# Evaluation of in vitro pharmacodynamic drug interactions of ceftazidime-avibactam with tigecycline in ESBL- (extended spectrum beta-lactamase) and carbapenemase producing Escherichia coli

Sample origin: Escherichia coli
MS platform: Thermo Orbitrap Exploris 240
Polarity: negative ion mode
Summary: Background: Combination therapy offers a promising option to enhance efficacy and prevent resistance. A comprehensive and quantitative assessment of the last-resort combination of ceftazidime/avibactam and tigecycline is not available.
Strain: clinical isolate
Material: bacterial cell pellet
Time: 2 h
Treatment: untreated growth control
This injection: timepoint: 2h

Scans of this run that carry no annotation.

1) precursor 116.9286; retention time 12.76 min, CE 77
mass;Height
73.0296;55.2
99.0089;5.5
99.9259;40.1
110.9514;3.2
116.9287;100.0

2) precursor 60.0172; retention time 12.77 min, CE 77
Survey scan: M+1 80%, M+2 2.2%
mass;Height
60.0173;100.0

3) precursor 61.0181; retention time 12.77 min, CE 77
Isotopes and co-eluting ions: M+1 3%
mass;Height
61.0181;100.0

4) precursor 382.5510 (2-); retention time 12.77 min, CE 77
mass;Height
93.1356;27.2
97.4874;28.8
134.0475;100.0
136.1987;28.3
447.0815;28.5
456.4487;25.8
559.2872;27.1
738.5490;25.4

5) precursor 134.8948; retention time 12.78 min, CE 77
mass;Height
48.8300;2.0
51.2764;1.7
53.2459;1.7
55.2802;1.7
55.6829;1.7
59.7755;1.6
60.1163;2.0
61.8234;1.8
63.5302;1.8
65.2799;2.3
68.7122;1.7
99.9258;16.5
115.4529;1.8
134.8948;100.0

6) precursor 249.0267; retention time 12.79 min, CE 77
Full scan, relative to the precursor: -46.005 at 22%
mass;Height
66.9488;91.0
77.0108;100.0
79.0066;88.3
126.0158;69.0

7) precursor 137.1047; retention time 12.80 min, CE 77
mass;Height
64.9666;10.4
94.9810;12.1
99.9263;24.1
114.1354;11.4
137.1047;100.0

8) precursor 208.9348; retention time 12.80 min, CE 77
mass;Height
47.9484;91.5
51.0981;82.1
55.4692;100.0
57.2881;90.3
58.4518;88.9
64.0704;94.3
83.3658;83.2
105.2964;88.5

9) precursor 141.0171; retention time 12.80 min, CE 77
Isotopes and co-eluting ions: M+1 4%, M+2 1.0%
mass;Height
59.0139;100.0

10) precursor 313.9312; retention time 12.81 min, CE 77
mass;Height
52.3754;15.4
53.0161;17.6
61.9884;100.0
68.3619;14.6
73.6944;16.6
73.7840;15.7
88.8273;14.8
97.9594;16.8
181.6865;14.9
183.6746;18.7
197.4845;15.5
214.7070;15.8

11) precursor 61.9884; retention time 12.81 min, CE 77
mass;Height
45.9935;6.4
61.9885;100.0

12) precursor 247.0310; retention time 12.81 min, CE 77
mass;Height
53.9315;1.9
63.9449;2.6
64.9526;43.6
74.9952;5.4
77.0108;96.5
90.0319;13.9
122.0045;4.5
124.0198;100.0
124.0577;2.3
155.9915;11.6
218.8210;2.2

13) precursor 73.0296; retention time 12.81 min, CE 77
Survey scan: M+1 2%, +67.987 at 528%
mass;Height
42.4212;6.1
73.0296;100.0

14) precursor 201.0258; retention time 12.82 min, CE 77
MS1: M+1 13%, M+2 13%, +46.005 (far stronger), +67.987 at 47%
mass;Height
55.9105;5.2
59.0139;100.0
157.0359;9.3
178.2118;5.0
201.0251;6.5

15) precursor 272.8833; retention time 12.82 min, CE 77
mass;Height
63.2390;4.5
81.3737;3.8
82.4094;3.4
99.9259;36.4
116.9287;100.0
272.8829;6.2

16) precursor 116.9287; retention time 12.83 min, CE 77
mass;Height
73.0297;80.3
99.9260;45.8
116.9288;100.0

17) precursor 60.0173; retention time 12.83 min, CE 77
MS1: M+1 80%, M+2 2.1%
mass;Height
60.0173;100.0

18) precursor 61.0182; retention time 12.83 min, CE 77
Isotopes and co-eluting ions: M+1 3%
mass;Height
61.0182;100.0

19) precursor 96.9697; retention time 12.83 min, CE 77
mass;Height
78.9592;100.0
96.9698;39.0

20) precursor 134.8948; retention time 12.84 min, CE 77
mass;Height
50.9262;1.7
99.9261;13.5
134.8949;100.0

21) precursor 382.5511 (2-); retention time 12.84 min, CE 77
mass;Height
83.6800;39.6
97.4106;47.0
134.0475;100.0
150.0161;43.5
185.8779;44.4
339.0786;57.4
725.7696;52.3

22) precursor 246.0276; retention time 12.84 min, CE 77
mass;Height
64.9526;55.6
77.0110;100.0
103.8636;35.5
124.0199;95.8
182.9320;35.6

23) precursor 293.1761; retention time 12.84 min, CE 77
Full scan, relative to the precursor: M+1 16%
mass;Height
50.9122;8.5
71.0139;13.2
121.8362;9.0
220.1461;55.7
221.1548;100.0
236.1052;61.7
242.9393;9.6

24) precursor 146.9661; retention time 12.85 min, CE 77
mass;Height
47.4926;4.2
57.0348;6.0
61.3115;4.1
61.9884;100.0
80.6033;4.3
129.0195;8.2
129.4987;4.3
129.8208;5.3

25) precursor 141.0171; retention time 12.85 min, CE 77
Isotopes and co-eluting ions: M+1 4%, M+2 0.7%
mass;Height
59.0139;100.0
141.0173;1.3

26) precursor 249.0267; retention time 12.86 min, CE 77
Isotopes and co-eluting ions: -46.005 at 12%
mass;Height
66.9486;70.5
77.0109;92.5
79.0066;100.0
124.0200;54.7
126.0157;40.9
174.7843;30.9
187.8378;37.4

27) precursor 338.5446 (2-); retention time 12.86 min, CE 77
mass;Height
71.5731;16.9
72.9655;14.8
74.0663;14.4
78.9591;100.0
82.4131;15.6
89.0248;18.2
111.0206;26.0
158.9260;33.7
311.5641;14.3
464.8029;14.9

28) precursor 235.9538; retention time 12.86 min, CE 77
mass;Height
59.0141;100.0
65.2966;26.0
124.3241;33.2
226.5143;28.1

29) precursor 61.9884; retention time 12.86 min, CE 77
mass;Height
45.9935;6.6
61.9885;100.0

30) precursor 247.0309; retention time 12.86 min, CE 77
mass;Height
64.9526;42.0
74.9953;6.4
77.0108;90.6
90.0320;14.6
122.0042;5.8
124.0198;100.0
135.0669;2.1
155.9918;10.3
165.9071;1.9

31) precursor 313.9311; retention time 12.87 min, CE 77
mass;Height
61.9885;100.0
66.9231;20.2
67.1548;20.1
68.5589;20.5
118.5242;18.0
133.0971;18.0

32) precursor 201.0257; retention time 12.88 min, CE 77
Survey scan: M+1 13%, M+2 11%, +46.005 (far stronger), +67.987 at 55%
mass;Height
59.0139;100.0
108.1330;3.9
197.8585;4.0
201.0238;4.6

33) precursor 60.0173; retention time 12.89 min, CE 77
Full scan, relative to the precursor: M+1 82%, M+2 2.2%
mass;Height
60.0173;100.0

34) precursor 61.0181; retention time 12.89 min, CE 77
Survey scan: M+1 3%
mass;Height
61.0182;100.0

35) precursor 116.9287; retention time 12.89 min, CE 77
mass;Height
67.9170;3.4
73.0296;63.5
99.0094;7.2
99.9259;37.0
116.9287;100.0

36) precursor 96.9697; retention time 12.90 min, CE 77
mass;Height
78.9592;100.0
96.9697;43.5

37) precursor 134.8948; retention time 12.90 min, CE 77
mass;Height
43.1464;1.8
50.3298;1.8
60.6704;1.8
73.6277;1.7
80.1702;1.9
99.9258;10.3
130.6345;1.6
134.8949;100.0

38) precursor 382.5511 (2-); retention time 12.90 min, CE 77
mass;Height
81.3889;47.2
110.8472;45.6
134.0479;100.0
158.9253;52.4
190.8458;45.2
209.4054;51.6
230.1698;46.1
324.2919;40.9
520.6115;48.0
604.3339;48.3

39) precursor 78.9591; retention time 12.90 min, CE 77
mass;Height
47.8108;3.7
78.9592;100.0

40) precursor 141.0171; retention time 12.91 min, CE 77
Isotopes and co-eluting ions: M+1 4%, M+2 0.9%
mass;Height
59.0139;100.0

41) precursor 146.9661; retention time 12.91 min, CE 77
mass;Height
45.9934;6.1
61.9885;100.0
106.9829;3.4
129.0195;7.8

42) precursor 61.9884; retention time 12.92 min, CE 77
mass;Height
45.9935;6.5
61.9885;100.0

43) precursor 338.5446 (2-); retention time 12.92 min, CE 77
mass;Height
78.9591;100.0
89.0245;14.0
90.7903;5.1
96.9698;9.5
100.0407;6.7
111.0202;33.1
117.7090;3.8
142.0514;8.2
158.9258;31.3
272.9574;8.9
274.0922;7.5
323.0309;5.9
354.0619;5.3
402.9936;7.3

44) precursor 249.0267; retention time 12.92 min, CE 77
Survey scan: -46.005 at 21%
mass;Height
66.9480;71.7
77.0108;100.0
79.0071;76.1
124.0200;86.0
126.0148;85.2
156.1669;48.6
194.1404;50.8

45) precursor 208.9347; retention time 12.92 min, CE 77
mass;Height
75.0430;83.3
98.0370;100.0
132.9996;77.3
167.8552;89.6

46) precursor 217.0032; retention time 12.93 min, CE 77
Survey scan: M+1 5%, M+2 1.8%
mass;Height
59.0139;100.0
78.9594;13.1
96.9699;6.1
174.9931;30.9
217.0040;8.6

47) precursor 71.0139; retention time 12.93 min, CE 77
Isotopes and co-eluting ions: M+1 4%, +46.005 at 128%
mass;Height
71.0140;100.0

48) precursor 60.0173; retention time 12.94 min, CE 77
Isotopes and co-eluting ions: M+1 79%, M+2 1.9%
mass;Height
60.0173;100.0

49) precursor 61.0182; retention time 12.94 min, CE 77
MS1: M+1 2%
mass;Height
61.0182;100.0

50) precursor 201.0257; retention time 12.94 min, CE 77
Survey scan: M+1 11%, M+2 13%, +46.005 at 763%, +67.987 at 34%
mass;Height
59.0140;100.0
59.9884;4.3
72.9520;4.4
78.0081;4.5
78.9591;5.0
157.0363;8.1

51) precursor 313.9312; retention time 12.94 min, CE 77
mass;Height
55.1140;20.1
60.1695;16.8
61.9345;16.8
61.9884;100.0
137.9168;17.2
241.4897;16.5

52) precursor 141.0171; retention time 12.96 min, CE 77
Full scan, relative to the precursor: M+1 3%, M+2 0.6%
mass;Height
59.0139;100.0

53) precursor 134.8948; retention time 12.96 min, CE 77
mass;Height
44.9639;1.9
99.9259;13.4
111.8987;1.8
134.8949;100.0

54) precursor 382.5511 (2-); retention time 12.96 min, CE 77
mass;Height
86.2835;37.5
106.3969;39.3
106.6911;41.4
134.0473;100.0
192.0846;38.7
212.8802;41.6

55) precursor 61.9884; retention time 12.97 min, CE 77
mass;Height
45.9935;6.6
61.9885;100.0

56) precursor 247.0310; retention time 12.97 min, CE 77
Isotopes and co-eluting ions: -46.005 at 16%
mass;Height
59.0139;3.4
64.9526;43.1
74.9954;4.6
77.0109;100.0
86.9846;3.6
90.0322;14.8
122.0036;4.4
123.1282;3.5
124.0198;94.8
155.9924;9.8
203.1053;3.7

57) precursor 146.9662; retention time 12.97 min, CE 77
mass;Height
40.2552;2.9
61.5920;2.5
61.9885;100.0
70.4640;2.9
81.1271;2.4

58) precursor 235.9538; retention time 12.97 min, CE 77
mass;Height
59.0139;100.0
79.5717;38.7
94.8905;40.3
136.9811;43.6

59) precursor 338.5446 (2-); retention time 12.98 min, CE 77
mass;Height
78.8727;14.8
78.9591;100.0
80.7753;13.8
96.9702;19.0
111.0202;43.3
158.9257;32.2
164.3378;13.5
173.0498;14.7
301.5017;15.8

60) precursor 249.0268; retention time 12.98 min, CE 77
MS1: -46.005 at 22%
mass;Height
77.0111;87.1
124.0207;80.0
126.0153;100.0
177.8468;68.1
